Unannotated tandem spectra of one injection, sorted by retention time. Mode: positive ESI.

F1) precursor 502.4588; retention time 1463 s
140.0968 (6%); 251.2055 (4%); 363.3776 (43%); 389.3919 (9%); 390.4009 (100%); 391.0157 (5%); 485.4321 (7%)

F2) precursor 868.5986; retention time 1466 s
199.1018 (2%); 227.1416 (100%); 227.9256 (3%); 271.2722 (3%); 309.2791 (14%); 431.2729 (7%); 475.3713 (3%); 487.4576 (5%); 531.3319 (4%); 725.6694 (2%); 850.9812 (12%); 851.6808 (70%)

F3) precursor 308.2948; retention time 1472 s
97.1227 (10%); 138.1830 (4%); 154.1963 (4%); 164.2117 (6%); 166.2106 (12%); 180.2271 (13%); 192.2024 (10%); 194.1684 (12%); 206.1689 (15%); 208.2249 (8%); 209.2240 (11%); 220.2308 (15%); 290.2695 (55%); 308.2993 (100%)

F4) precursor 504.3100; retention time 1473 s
140.0833 (4%); 141.0842 (2%); 251.2338 (3%); 363.3902 (14%); 364.3420 (33%); 365.3654 (5%); 377.1835 (3%); 390.3845 (36%); 391.3887 (85%); 392.3602 (14%); 443.3294 (100%); 444.1561 (2%); 461.3327 (87%); 486.3766 (20%)

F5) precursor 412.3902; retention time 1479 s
106.8759 (16%); 130.0858 (45%); 142.0750 (19%); 148.0965 (37%); 207.0055 (16%); 268.8530 (17%); 274.1732 (20%); 290.3614 (19%); 306.7668 (21%); 310.9740 (19%); 352.3206 (100%); 394.3668 (63%)

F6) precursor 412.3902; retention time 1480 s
283.2954 (7%); 324.2430 (5%); 351.3368 (6%); 352.3210 (67%); 353.2436 (13%); 356.4067 (17%); 366.2368 (6%); 370.2619 (5%); 371.3110 (15%); 376.3598 (11%); 377.3626 (8%); 393.3750 (18%); 394.3401 (100%); 395.3711 (42%)

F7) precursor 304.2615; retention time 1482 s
127.1083 (1%); 136.1087 (2%); 149.1096 (2%); 191.0815 (1%); 201.1361 (2%); 215.1623 (1%); 220.1728 (1%); 234.2618 (1%); 247.1845 (1%); 248.2902 (2%); 269.1548 (1%); 286.0358 (10%); 287.0359 (4%); 304.2604 (100%)

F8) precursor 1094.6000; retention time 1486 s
341.3158 (18%); 493.3016 (33%); 569.4781 (3%); 609.4402 (4%); 625.4708 (40%); 737.6135 (3%); 777.5745 (100%); 838.7428 (4%); 853.4286 (3%); 909.6588 (48%); 993.7046 (2%); 1016.8118 (3%); 1076.2936 (4%); 1076.9939 (4%)

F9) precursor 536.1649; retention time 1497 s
149.0445 (50%); 167.0551 (15%); 199.1682 (3%); 221.0837 (10%); 223.0628 (9%); 225.0422 (4%); 239.0943 (7%); 281.0505 (56%); 299.0611 (100%); 326.9650 (4%); 341.0170 (8%); 344.9755 (20%); 359.0277 (17%); 415.0355 (43%)

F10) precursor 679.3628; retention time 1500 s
184.0319 (64%); 309.3091 (11%); 401.2859 (8%); 423.2396 (17%); 491.5441 (15%); 535.4166 (8%); 605.5155 (9%); 619.5643 (12%); 621.5548 (30%); 633.3728 (11%); 649.5190 (9%); 660.6733 (23%); 661.5289 (100%); 662.5638 (83%)

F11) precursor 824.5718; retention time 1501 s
171.1922 (15%); 227.2580 (100%); 431.3975 (2%); 487.4261 (8%); 531.6243 (3%); 546.5490 (2%); 568.1233 (3%); 639.7220 (3%); 748.7792 (2%); 750.8865 (3%); 789.5736 (3%); 806.5526 (12%); 807.7223 (64%); 808.7163 (3%)

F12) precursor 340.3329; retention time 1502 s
123.1556 (5%); 220.2410 (4%); 238.2592 (4%); 242.2989 (5%); 270.3210 (4%); 279.2873 (4%); 280.3197 (51%); 298.3515 (27%); 302.3048 (4%); 304.3795 (9%); 310.2625 (5%); 322.3108 (100%); 323.2629 (30%); 325.0924 (4%)

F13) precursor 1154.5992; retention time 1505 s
579.6696 (34%); 583.5204 (30%); 819.8754 (34%); 822.2886 (37%); 843.3956 (35%); 877.0227 (41%); 899.6232 (42%); 932.2239 (42%); 935.6307 (27%); 1068.0819 (100%); 1069.8462 (36%); 1124.7827 (29%); 1136.9829 (52%); 1137.7355 (73%)

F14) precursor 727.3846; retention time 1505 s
101.0605 (4%); 106.8831 (4%); 121.1003 (4%); 145.8578 (4%); 184.0729 (27%); 335.0663 (4%); 343.1230 (4%); 369.1824 (30%); 413.1317 (4%); 543.4008 (6%); 544.5060 (5%); 557.2042 (15%); 613.2670 (100%); 669.3299 (79%)

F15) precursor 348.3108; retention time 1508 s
90.0629 (50%); 123.1165 (31%); 127.9379 (25%); 133.0851 (48%); 137.0948 (35%); 138.0902 (36%); 141.1792 (24%); 151.0954 (50%); 165.0892 (27%); 169.0845 (31%); 234.1764 (23%); 330.1696 (29%); 330.2067 (47%); 330.2777 (100%)

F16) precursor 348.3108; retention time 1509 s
133.1440 (9%); 134.1432 (6%); 141.1837 (6%); 151.0923 (70%); 152.1130 (36%); 163.1914 (6%); 232.2264 (6%); 243.1432 (5%); 263.1636 (7%); 264.3083 (5%); 306.3747 (8%); 312.9863 (35%); 330.2777 (88%); 331.3181 (100%)

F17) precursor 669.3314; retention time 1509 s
147.1164 (3%); 181.0254 (47%); 227.0462 (3%); 245.0929 (12%); 283.1084 (8%); 297.1245 (2%); 301.1554 (19%); 313.1191 (23%); 369.1816 (100%); 383.1972 (2%); 501.1422 (10%); 557.2049 (39%); 613.2673 (47%); 669.3286 (7%)

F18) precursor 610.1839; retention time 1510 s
149.0445 (16%); 221.0836 (24%); 239.0941 (16%); 281.0504 (10%); 285.0089 (26%); 299.0610 (21%); 309.2780 (9%); 310.2811 (13%); 344.9754 (5%); 355.0689 (100%); 400.9836 (10%); 415.0353 (10%); 418.9941 (8%); 526.3610 (7%)

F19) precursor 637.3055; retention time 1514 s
337.0228 (6%); 393.0851 (15%); 469.1157 (4%); 525.1786 (36%); 581.2405 (100%); 637.3029 (15%)

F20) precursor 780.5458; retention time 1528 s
171.1193 (35%); 199.0935 (2%); 227.1706 (100%); 227.7815 (6%); 309.3269 (4%); 431.4456 (3%); 487.4927 (5%); 695.5829 (3%); 721.5343 (9%); 722.5800 (3%); 731.8219 (3%); 762.7225 (15%); 763.6229 (75%)

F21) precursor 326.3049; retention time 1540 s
95.0854 (40%); 97.1011 (26%); 109.1010 (42%); 111.1166 (12%); 123.1165 (20%); 137.1321 (9%); 151.1476 (4%); 165.1636 (3%); 249.2572 (13%); 267.2675 (100%); 284.2937 (5%); 298.3099 (57%); 308.2947 (11%); 326.3091 (92%)

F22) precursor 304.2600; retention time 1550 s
136.0635 (39%); 150.1914 (21%); 161.1791 (10%); 164.0397 (15%); 178.1615 (16%); 244.2216 (25%); 246.1960 (17%); 248.3109 (11%); 251.7184 (18%); 258.2173 (14%); 260.0793 (10%); 262.8527 (19%); 269.1650 (23%); 286.3389 (100%)

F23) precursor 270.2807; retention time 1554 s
140.1233 (4%); 143.9318 (2%); 147.1644 (5%); 158.0690 (10%); 164.1305 (3%); 181.1518 (5%); 210.2456 (25%); 213.2215 (6%); 228.2373 (10%); 237.1838 (3%); 242.2815 (11%); 252.2464 (100%); 253.2383 (50%); 254.0800 (3%)

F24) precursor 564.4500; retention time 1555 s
309.3243 (6%); 310.3090 (12%); 547.5638 (10%); 548.5240 (100%); 549.4322 (2%)

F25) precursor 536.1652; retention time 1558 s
149.0445 (51%); 167.0550 (17%); 221.0835 (10%); 223.0629 (10%); 225.0423 (4%); 239.0941 (7%); 281.0505 (56%); 299.0610 (100%); 326.9647 (4%); 341.0168 (8%); 344.9753 (21%); 359.0278 (16%); 415.0354 (44%); 503.1062 (3%)

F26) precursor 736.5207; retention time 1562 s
171.0600 (41%); 199.1477 (3%); 227.1221 (100%); 309.3349 (2%); 431.3431 (3%); 487.4687 (4%); 651.4528 (2%); 654.4535 (2%); 676.1158 (3%); 677.3268 (3%); 701.6840 (3%); 717.4219 (2%); 718.6472 (12%); 719.5491 (79%)

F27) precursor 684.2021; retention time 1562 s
149.0443 (48%); 167.0548 (14%); 221.0834 (34%); 225.0421 (36%); 239.0939 (22%); 281.0504 (10%); 285.0089 (36%); 297.2780 (17%); 299.0607 (19%); 341.0166 (42%); 355.0688 (28%); 359.0273 (100%); 400.9839 (11%); 418.9945 (11%)

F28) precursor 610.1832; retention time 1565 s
149.0444 (16%); 167.0550 (5%); 221.0835 (25%); 239.0940 (17%); 266.9981 (3%); 281.0503 (11%); 285.0088 (26%); 299.0609 (22%); 310.2813 (4%); 344.9751 (5%); 355.0687 (100%); 400.9833 (10%); 415.0350 (10%); 418.9937 (8%)

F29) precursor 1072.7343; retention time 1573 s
227.1591 (100%); 271.2004 (8%); 283.2618 (7%); 331.2401 (9%); 337.3766 (13%); 359.3628 (16%); 437.3462 (14%); 661.5048 (7%); 790.5757 (9%); 857.1262 (7%); 857.9386 (8%); 1042.9932 (8%); 1055.2235 (19%); 1055.8752 (82%)

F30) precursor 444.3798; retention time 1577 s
304.3160 (9%); 311.2632 (9%); 325.3143 (24%); 345.3123 (10%); 359.2871 (22%); 367.2692 (13%); 381.4203 (13%); 384.3050 (16%); 386.2451 (10%); 388.3606 (10%); 409.2945 (13%); 426.3578 (78%); 427.2806 (100%); 428.3744 (9%)

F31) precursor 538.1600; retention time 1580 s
104.1068 (37%); 149.0444 (40%); 151.0411 (10%); 167.0548 (12%); 184.0728 (100%); 281.0503 (19%); 282.0506 (8%); 283.0476 (21%); 299.0608 (32%); 300.0614 (16%); 301.0580 (39%); 346.9732 (17%); 417.0334 (10%); 419.8520 (8%)

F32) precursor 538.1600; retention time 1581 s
184.0894 (7%); 281.1033 (9%); 282.0851 (4%); 283.0891 (12%); 478.7347 (2%); 505.1733 (43%); 519.5200 (5%); 520.6730 (85%); 521.3322 (100%)

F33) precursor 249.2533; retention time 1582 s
118.0778 (31%); 132.0807 (100%); 161.0976 (3%); 189.1950 (3%); 193.1541 (3%); 203.1336 (2%); 231.1588 (11%); 232.1499 (2%)

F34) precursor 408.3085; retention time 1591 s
220.1777 (18%); 221.1156 (88%); 222.1584 (22%); 248.0859 (8%); 249.1672 (32%); 250.1630 (100%); 266.1458 (68%); 267.1821 (7%); 334.3891 (8%); 362.3149 (62%); 363.2492 (7%); 389.3860 (10%); 390.3644 (26%); 406.3671 (26%)

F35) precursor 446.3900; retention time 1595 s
105.8501 (7%); 109.0636 (7%); 109.0996 (7%); 149.0595 (7%); 239.2280 (5%); 256.2305 (6%); 297.2759 (10%); 322.0806 (6%); 342.0139 (11%); 345.2391 (44%); 346.2417 (100%); 360.0265 (25%); 416.3166 (11%); 428.3231 (10%)

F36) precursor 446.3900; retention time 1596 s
244.2086 (5%); 245.1491 (5%); 341.1670 (3%); 342.0797 (6%); 345.2448 (10%); 346.3659 (13%); 361.1492 (3%); 373.2772 (5%); 386.3318 (4%); 390.3262 (7%); 411.4041 (9%); 428.4075 (29%); 429.2900 (38%); 430.1462 (100%)

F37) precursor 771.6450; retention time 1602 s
673.7555 (22%); 683.4552 (21%); 686.4720 (27%); 695.6527 (25%); 700.1992 (21%); 711.7561 (17%); 712.6799 (17%); 713.5035 (24%); 725.4957 (13%); 739.6429 (13%); 753.6654 (96%); 754.6381 (26%); 755.4048 (17%); 771.6505 (100%)

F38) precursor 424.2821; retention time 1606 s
222.1297 (5%); 236.2024 (3%); 237.1658 (100%); 265.1650 (13%); 266.2192 (40%); 282.2090 (12%); 310.1967 (4%); 326.3796 (5%); 364.3047 (3%); 365.2841 (3%); 378.4466 (12%); 406.4542 (35%); 407.3658 (15%); 422.3822 (19%)

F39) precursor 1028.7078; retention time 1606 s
99.0435 (2%); 111.0442 (3%); 133.0856 (3%); 155.0697 (2%); 171.1373 (16%); 199.1685 (99%); 227.1998 (100%); 255.2309 (19%); 337.3092 (4%)

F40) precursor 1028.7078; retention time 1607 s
227.2022 (100%); 227.9500 (5%); 255.2533 (33%); 287.3234 (5%); 487.7787 (8%); 675.4357 (5%); 695.1891 (6%); 925.4779 (7%); 941.7151 (5%); 969.9061 (7%); 984.8525 (6%); 992.7845 (5%); 1010.9686 (13%); 1011.9607 (70%)

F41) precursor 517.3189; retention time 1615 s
106.8857 (8%); 109.1004 (10%); 123.0406 (8%); 143.9964 (5%); 188.8206 (5%); 251.0459 (100%); 255.1200 (9%); 310.6716 (5%); 311.2899 (7%); 338.7542 (6%); 377.1854 (39%); 391.2025 (27%); 443.2311 (7%); 450.5247 (6%)

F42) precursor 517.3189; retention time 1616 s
251.1013 (15%); 355.3470 (8%); 356.3840 (12%); 377.2226 (52%); 391.2511 (52%); 443.3406 (11%); 457.3076 (19%); 459.3872 (20%); 461.3387 (21%); 481.3148 (14%); 485.4483 (15%); 498.4951 (18%); 499.4895 (100%); 500.3964 (13%)

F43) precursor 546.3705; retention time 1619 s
104.1069 (51%); 106.8886 (9%); 121.0647 (11%); 133.0854 (44%); 146.9827 (12%); 165.0902 (21%); 177.1109 (11%); 209.1164 (12%); 210.1843 (14%); 247.2056 (15%); 291.2303 (35%); 403.2002 (17%); 479.3016 (7%); 487.2786 (100%)

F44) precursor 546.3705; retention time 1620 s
209.1889 (2%); 403.3656 (2%); 458.3730 (4%); 459.4205 (8%); 484.4949 (3%); 486.4663 (5%); 487.3452 (13%); 488.4826 (6%); 502.2174 (4%); 510.3823 (3%); 511.3632 (6%); 528.2861 (34%); 529.4241 (100%); 537.8524 (6%)

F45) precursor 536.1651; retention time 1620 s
149.0445 (48%); 167.0550 (15%); 221.0836 (10%); 223.0629 (10%); 225.0424 (3%); 239.0941 (7%); 281.0505 (56%); 299.0611 (100%); 326.9649 (4%); 341.0168 (8%); 344.9754 (21%); 359.0276 (16%); 415.0355 (46%); 503.1063 (3%)

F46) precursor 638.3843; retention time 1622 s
353.2202 (4%); 354.2575 (6%); 526.3290 (4%); 580.4225 (4%); 581.4069 (15%); 582.3674 (100%); 582.9877 (4%); 620.5031 (4%); 621.4092 (2%)

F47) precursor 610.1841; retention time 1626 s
149.0446 (16%); 167.0551 (5%); 221.0837 (24%); 225.0418 (3%); 239.0942 (17%); 266.9984 (3%); 281.0506 (11%); 285.0090 (27%); 299.0611 (21%); 344.9759 (5%); 355.0691 (100%); 400.9839 (10%); 415.0356 (10%); 418.9944 (8%)

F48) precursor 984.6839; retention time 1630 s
199.2044 (23%); 227.1866 (100%); 228.1239 (6%); 271.2327 (4%); 331.3688 (4%); 359.3732 (4%); 485.3981 (3%); 487.5051 (7%); 769.6741 (3%); 885.4941 (3%); 921.6438 (3%); 949.7734 (3%); 967.0786 (17%); 967.7955 (36%)

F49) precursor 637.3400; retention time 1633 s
165.0307 (2%); 241.0610 (2%); 297.1239 (3%); 353.1866 (38%); 393.0845 (1%); 525.1605 (2%); 525.2226 (8%); 581.2129 (9%); 581.2844 (52%); 637.3417 (100%)

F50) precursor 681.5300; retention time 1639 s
229.8289 (4%); 251.8177 (3%); 341.3764 (3%); 355.7932 (5%); 377.8842 (4%); 538.3992 (3%); 547.1159 (19%); 594.5078 (100%); 629.1652 (3%); 651.2952 (6%); 663.5823 (7%); 664.6844 (6%); 673.0501 (81%); 673.6575 (35%)

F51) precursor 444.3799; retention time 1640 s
177.0747 (7%); 311.3702 (6%); 318.2815 (22%); 342.3234 (5%); 359.2192 (13%); 367.3771 (9%); 371.2382 (5%); 384.3275 (12%); 398.4658 (7%); 409.4457 (8%); 426.4883 (50%); 427.3832 (100%); 429.3076 (13%); 435.8587 (20%)

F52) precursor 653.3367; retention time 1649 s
171.1374 (22%); 172.1408 (3%); 199.1685 (4%); 227.1998 (22%); 228.2034 (5%); 281.1295 (3%); 311.1400 (5%); 337.1919 (4%); 353.1867 (4%); 367.2023 (12%); 447.1681 (7%); 541.2095 (3%); 597.2721 (28%); 653.3346 (100%)

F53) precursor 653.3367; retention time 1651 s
171.1161 (20%); 199.1913 (5%); 227.2141 (43%); 228.2705 (11%); 367.3248 (6%); 447.2513 (7%); 582.0095 (22%); 594.5124 (36%); 595.5005 (20%); 597.4199 (100%); 598.4617 (6%); 621.5512 (7%); 635.6266 (17%); 636.6229 (6%)

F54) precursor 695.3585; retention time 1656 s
593.6219 (17%); 594.5714 (48%); 597.7066 (14%); 607.6952 (12%); 611.4737 (12%); 621.6023 (13%); 634.7249 (13%); 635.5872 (38%); 637.3801 (52%); 660.6982 (13%); 663.5569 (15%); 676.8449 (32%); 677.6082 (100%); 678.5413 (30%)

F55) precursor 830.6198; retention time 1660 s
241.2081 (3%); 311.3469 (62%); 312.2709 (3%); 355.4119 (3%); 427.4073 (3%); 443.5129 (5%); 613.4562 (6%); 743.7026 (2%); 769.7997 (3%); 771.7745 (4%); 813.0599 (18%); 813.7483 (100%); 814.6136 (3%)

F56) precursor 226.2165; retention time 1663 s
137.1734 (2%); 141.1298 (11%); 143.0204 (3%); 151.0589 (3%); 155.1985 (5%); 166.1150 (50%); 167.1728 (100%); 170.2211 (2%); 180.2149 (4%); 184.1542 (4%); 191.2434 (12%); 208.2471 (57%); 209.1798 (24%)

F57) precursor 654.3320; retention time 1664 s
101.0592 (11%); 171.1368 (12%); 172.1407 (11%); 183.9618 (6%); 187.0966 (11%); 227.1998 (15%); 255.2301 (11%); 312.2948 (9%); 369.1825 (9%); 543.1974 (12%); 566.1002 (5%); 576.4775 (6%); 599.2466 (15%); 638.3057 (100%)

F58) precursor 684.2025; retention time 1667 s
149.0445 (50%); 167.0551 (13%); 221.0838 (33%); 223.0630 (6%); 225.0424 (47%); 239.0942 (22%); 281.0506 (13%); 285.0090 (37%); 299.0606 (23%); 341.0172 (47%); 355.0687 (24%); 359.0278 (100%); 400.9836 (12%); 418.9942 (6%)

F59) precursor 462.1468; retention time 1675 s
402.4781 (3%); 426.4203 (2%); 427.4146 (4%); 443.4649 (16%); 445.2424 (100%)

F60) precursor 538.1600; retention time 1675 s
149.0445 (67%); 151.0410 (17%); 167.0549 (18%); 281.0504 (46%); 282.0505 (19%); 283.0477 (52%); 299.0609 (81%); 300.0617 (38%); 301.0581 (98%); 346.9735 (17%); 361.0249 (19%); 417.0336 (100%); 478.8641 (17%); 505.1049 (21%)

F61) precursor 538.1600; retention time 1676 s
281.0754 (7%); 282.0688 (3%); 283.0954 (10%); 505.1879 (26%); 519.6765 (4%); 521.1796 (100%)

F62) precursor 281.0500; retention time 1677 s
123.1461 (9%); 193.1974 (6%); 197.2134 (5%); 206.1594 (7%); 207.2003 (17%); 221.2718 (16%); 223.2238 (8%); 224.7885 (17%); 235.2610 (22%); 239.3031 (8%); 245.2028 (17%); 262.3172 (8%); 263.2134 (100%); 264.2589 (15%)

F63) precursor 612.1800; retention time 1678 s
149.0444 (14%); 221.0836 (23%); 223.0798 (11%); 239.0941 (15%); 281.0503 (8%); 285.0089 (11%); 287.0057 (10%); 299.0609 (14%); 301.0576 (13%); 355.0686 (63%); 356.0692 (39%); 357.0663 (100%); 402.9811 (9%); 417.0335 (14%)

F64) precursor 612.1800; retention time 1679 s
221.1472 (4%); 281.1414 (4%); 283.0791 (3%); 355.1047 (62%); 356.0973 (41%); 357.1069 (100%); 371.2102 (4%); 373.0920 (5%); 527.3646 (3%); 554.5590 (3%); 579.3289 (10%); 593.5094 (6%); 594.6281 (10%); 595.5461 (44%)

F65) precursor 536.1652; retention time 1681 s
149.0444 (50%); 167.0549 (17%); 221.0834 (10%); 223.0627 (10%); 225.0419 (4%); 239.0940 (7%); 281.0503 (56%); 299.0609 (100%); 326.9645 (4%); 341.0167 (8%); 344.9751 (21%); 359.0273 (17%); 415.0352 (46%); 503.1051 (3%)

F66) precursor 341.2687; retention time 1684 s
117.0865 (18%); 209.1194 (7%); 229.1210 (36%); 249.2859 (5%); 253.2854 (5%); 267.2218 (23%); 281.1892 (89%); 285.3474 (5%); 296.2945 (21%); 298.3005 (21%); 299.2747 (100%); 313.3219 (5%); 323.2473 (39%); 324.3742 (8%)

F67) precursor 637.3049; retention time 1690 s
581.3650 (100%); 582.2744 (3%); 629.1682 (3%)

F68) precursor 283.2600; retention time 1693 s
157.1791 (4%); 171.1215 (5%); 177.1388 (4%); 181.2311 (2%); 213.1934 (7%); 223.2129 (4%); 227.2284 (6%); 241.2863 (3%); 247.2878 (23%); 265.2630 (100%); 266.2586 (9%)

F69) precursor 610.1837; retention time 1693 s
149.0444 (16%); 167.0548 (5%); 221.0834 (24%); 225.0418 (3%); 239.0940 (16%); 266.9983 (3%); 281.0502 (12%); 285.0087 (27%); 299.0608 (22%); 344.9754 (4%); 355.0686 (100%); 400.9833 (11%); 415.0351 (10%); 418.9939 (8%)

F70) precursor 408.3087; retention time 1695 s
220.2784 (32%); 221.1930 (68%); 222.2413 (18%); 249.1344 (35%); 250.2100 (82%); 266.1604 (49%); 294.2913 (14%); 334.3889 (11%); 350.2768 (13%); 362.3345 (70%); 363.2949 (14%); 372.3669 (8%); 390.3838 (100%); 391.3169 (25%)

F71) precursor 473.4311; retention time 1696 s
174.0744 (12%); 347.2882 (8%); 385.3082 (12%); 399.2420 (12%); 413.1951 (15%); 415.3517 (15%); 417.2763 (54%); 429.4177 (9%); 438.4018 (7%); 441.4174 (8%); 455.3657 (100%); 456.4411 (44%); 458.3749 (11%); 464.8677 (14%)

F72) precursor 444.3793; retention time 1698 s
223.1331 (9%); 224.1718 (13%); 240.8637 (6%); 257.1299 (5%); 286.2156 (9%); 311.3802 (100%); 312.1925 (7%); 370.2452 (5%); 384.2794 (16%); 386.3720 (12%); 388.1674 (9%); 409.3427 (6%); 426.4109 (28%); 427.3136 (44%)

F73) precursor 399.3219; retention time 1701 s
129.0137 (6%); 183.1306 (3%); 199.1614 (13%); 255.2184 (45%); 269.3098 (3%); 273.3145 (12%); 297.3547 (3%); 299.2074 (100%); 339.2955 (7%); 343.3493 (10%); 363.2841 (3%); 380.6750 (4%); 381.4611 (27%); 382.4306 (15%)

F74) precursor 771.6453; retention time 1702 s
658.6042 (23%); 669.3994 (21%); 686.4926 (19%); 692.9762 (24%); 712.5857 (32%); 713.5961 (35%); 722.5931 (20%); 728.3779 (20%); 735.7488 (22%); 736.7131 (27%); 753.5227 (100%); 754.6067 (51%); 755.5520 (29%); 762.5983 (23%)

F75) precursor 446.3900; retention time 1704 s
313.3850 (3%); 319.3111 (4%); 333.2787 (2%); 341.1762 (2%); 342.0870 (4%); 372.4031 (2%); 390.4727 (3%); 411.3341 (5%); 428.4986 (18%); 429.3118 (29%); 430.1706 (100%); 431.4452 (3%)

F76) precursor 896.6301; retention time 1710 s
95.0853 (2%); 99.0437 (4%); 111.0436 (4%); 155.0696 (2%); 171.1372 (54%); 199.1683 (98%); 207.9969 (3%); 227.1995 (100%); 255.2308 (62%)

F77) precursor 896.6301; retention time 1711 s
199.2093 (52%); 227.1768 (84%); 255.2462 (100%); 459.4431 (5%); 487.4402 (7%); 547.2609 (4%); 559.5620 (4%); 689.7737 (5%); 711.7515 (9%); 798.7687 (7%); 809.7280 (6%); 838.0981 (7%); 878.7227 (21%); 879.7705 (81%)

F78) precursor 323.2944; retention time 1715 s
95.0854 (68%); 97.1010 (29%); 109.1009 (100%); 111.1166 (28%); 113.0594 (55%); 123.0801 (26%); 123.1165 (86%); 137.1320 (69%); 151.1476 (56%); 155.1062 (37%); 165.1631 (33%); 277.2880 (30%); 305.2830 (50%); 323.2904 (81%)

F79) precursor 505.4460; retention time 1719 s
108.0441 (3%); 127.0721 (3%); 138.1272 (2%); 140.1064 (8%); 239.1969 (7%); 266.1719 (2%); 281.1948 (55%); 321.2739 (2%); 351.3219 (24%); 393.3199 (62%); 433.3997 (4%); 434.3595 (1%); 490.4206 (3%); 505.4445 (100%)

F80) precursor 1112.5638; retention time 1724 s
417.3229 (31%); 484.9939 (30%); 625.5447 (29%); 675.2069 (34%); 676.3954 (29%); 732.7471 (48%); 785.4144 (33%); 880.6542 (32%); 990.7507 (36%); 1012.6722 (55%); 1057.4059 (37%); 1064.0883 (100%); 1071.5531 (41%); 1073.4777 (45%)

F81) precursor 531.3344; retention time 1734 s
377.4567 (7%); 418.4553 (7%); 419.4781 (6%); 441.4949 (4%); 443.3496 (6%); 446.3615 (17%); 457.4785 (5%); 471.4476 (20%); 473.5096 (7%); 475.3737 (100%); 487.4720 (5%); 496.3447 (8%); 512.4858 (7%); 513.5099 (38%)

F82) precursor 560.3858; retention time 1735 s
341.0738 (7%); 473.3526 (28%); 475.4398 (21%); 498.3379 (8%); 500.4280 (22%); 501.3286 (9%); 502.4706 (15%); 524.6049 (10%); 525.3959 (20%); 541.6414 (17%); 542.5114 (72%); 543.4985 (100%); 551.7936 (35%); 552.6848 (10%)

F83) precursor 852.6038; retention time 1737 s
199.0990 (71%); 227.1292 (100%); 227.8059 (4%); 331.1865 (3%); 359.4064 (2%); 459.3557 (4%); 487.3954 (4%); 503.5363 (2%); 765.6680 (7%); 821.8936 (2%); 834.4683 (6%); 835.6250 (40%)

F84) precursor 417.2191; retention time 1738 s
305.1721 (5%); 319.1607 (6%); 361.2209 (100%); 362.1584 (5%); 363.2069 (12%); 375.2115 (10%); 398.3177 (2%); 399.3432 (10%); 400.3849 (2%)

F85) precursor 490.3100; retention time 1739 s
351.3601 (16%); 371.2512 (9%); 402.2607 (10%); 403.1784 (8%); 413.3461 (7%); 430.3422 (21%); 431.2532 (9%); 432.3442 (17%); 437.4352 (8%); 446.4079 (10%); 455.3542 (32%); 472.2964 (100%); 473.4059 (79%); 482.3877 (9%)

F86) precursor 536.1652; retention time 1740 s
149.0443 (47%); 167.0549 (16%); 221.0833 (9%); 223.0626 (10%); 225.0421 (4%); 239.0938 (6%); 281.0502 (55%); 299.0607 (100%); 326.9641 (4%); 341.0168 (8%); 344.9750 (20%); 359.0274 (16%); 415.0350 (46%); 503.1058 (3%)

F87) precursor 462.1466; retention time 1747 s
443.4211 (8%); 444.4744 (19%); 445.2107 (100%)

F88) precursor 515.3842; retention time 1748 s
329.2907 (9%); 361.3378 (8%); 385.3983 (7%); 398.3044 (8%); 427.4163 (9%); 441.3414 (7%); 455.4301 (16%); 457.3865 (12%); 459.4240 (28%); 471.2606 (7%); 473.3638 (12%); 479.5035 (9%); 497.4071 (100%); 498.3994 (45%)

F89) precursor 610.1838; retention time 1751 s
149.0444 (16%); 221.0836 (24%); 239.0941 (17%); 281.0504 (11%); 285.0089 (28%); 299.0610 (22%); 306.1805 (8%); 307.1882 (12%); 344.9756 (5%); 355.0689 (100%); 400.9836 (10%); 415.0354 (11%); 418.9940 (8%); 526.3612 (11%)

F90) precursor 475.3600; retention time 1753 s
109.1010 (2%); 195.1372 (23%); 196.1406 (15%); 361.1543 (4%); 362.1582 (16%); 363.1612 (26%); 418.2209 (28%); 419.2241 (100%); 475.3592 (6%)

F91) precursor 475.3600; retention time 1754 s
332.2347 (2%); 418.2970 (10%); 419.2570 (32%); 457.3392 (8%); 458.3678 (100%); 459.0121 (3%)

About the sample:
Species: Homo sapiens
Acquired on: LTQ Orbitrap Velos
Preparation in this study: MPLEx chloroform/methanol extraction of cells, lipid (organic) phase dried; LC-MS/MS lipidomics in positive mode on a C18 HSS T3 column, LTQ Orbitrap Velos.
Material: primary lung fibroblasts
Treatment: icMERS-CoV infection
Method: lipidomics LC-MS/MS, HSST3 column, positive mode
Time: 0 h
Project: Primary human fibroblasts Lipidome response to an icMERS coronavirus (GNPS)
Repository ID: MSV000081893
